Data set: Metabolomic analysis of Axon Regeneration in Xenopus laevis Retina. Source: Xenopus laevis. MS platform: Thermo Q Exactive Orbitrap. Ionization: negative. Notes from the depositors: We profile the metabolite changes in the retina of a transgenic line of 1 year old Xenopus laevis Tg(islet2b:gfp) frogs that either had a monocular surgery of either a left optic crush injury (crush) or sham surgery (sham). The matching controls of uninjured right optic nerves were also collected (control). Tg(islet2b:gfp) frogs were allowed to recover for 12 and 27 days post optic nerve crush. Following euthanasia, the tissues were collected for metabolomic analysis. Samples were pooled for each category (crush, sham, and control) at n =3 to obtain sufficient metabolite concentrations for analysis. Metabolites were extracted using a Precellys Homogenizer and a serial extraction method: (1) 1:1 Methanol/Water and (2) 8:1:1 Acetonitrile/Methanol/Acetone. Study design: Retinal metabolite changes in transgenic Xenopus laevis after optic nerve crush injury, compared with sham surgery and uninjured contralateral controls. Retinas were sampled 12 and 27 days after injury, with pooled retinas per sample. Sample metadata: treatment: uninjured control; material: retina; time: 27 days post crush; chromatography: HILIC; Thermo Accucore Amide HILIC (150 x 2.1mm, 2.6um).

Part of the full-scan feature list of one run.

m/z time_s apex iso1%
348.0105 151 7.3e3 -
117.0196 151 7.1e3 -
87.7145 151 7.0e3 -
144.9909 153 6.9e4 -
178.9767 153 6.3e4 -
312.7315 153 6.1e4 16
233.8273 153 9.4e3 -
214.8326 153 8.1e3 -
224.9826 153 7.3e3 -
237.7953 153 6.7e3 -
82.9706 155 1.3e5 -
105.0181 155 2.0e4 -
118.0135 155 1.9e4 -
180.8990 156 8.5e4 -
170.8701 156 6.3e4 -
224.8033 156 5.3e4 -
189.9310 156 5.0e4 -
172.0840 156 4.5e4 -
172.8671 156 4.4e4 -
191.0000 156 3.8e4 -
135.9700 156 3.7e4 -
182.8961 156 2.6e4 -
789.4057 156 1.3e4 -
993.5842 156 9.2e3 -
211.0583 156 8.2e3 -
87.7108 156 8.1e3 -
87.7120 156 7.7e3 -
87.7140 156 7.1e3 -
340.2366 156 6.8e3 -
131.0346 156 6.7e3 -
144.0558 156 6.2e3 -
91.8757 156 6.2e3 -
178.8798 159 8.6e4 -
168.9887 159 7.4e4 -
194.9881 159 6.4e4 -
180.8780 159 3.5e4 -
439.6845 159 3.2e4 -
107.9927 159 3.2e4 -
146.9075 159 1.8e4 -
498.2802 159 1.7e4 25
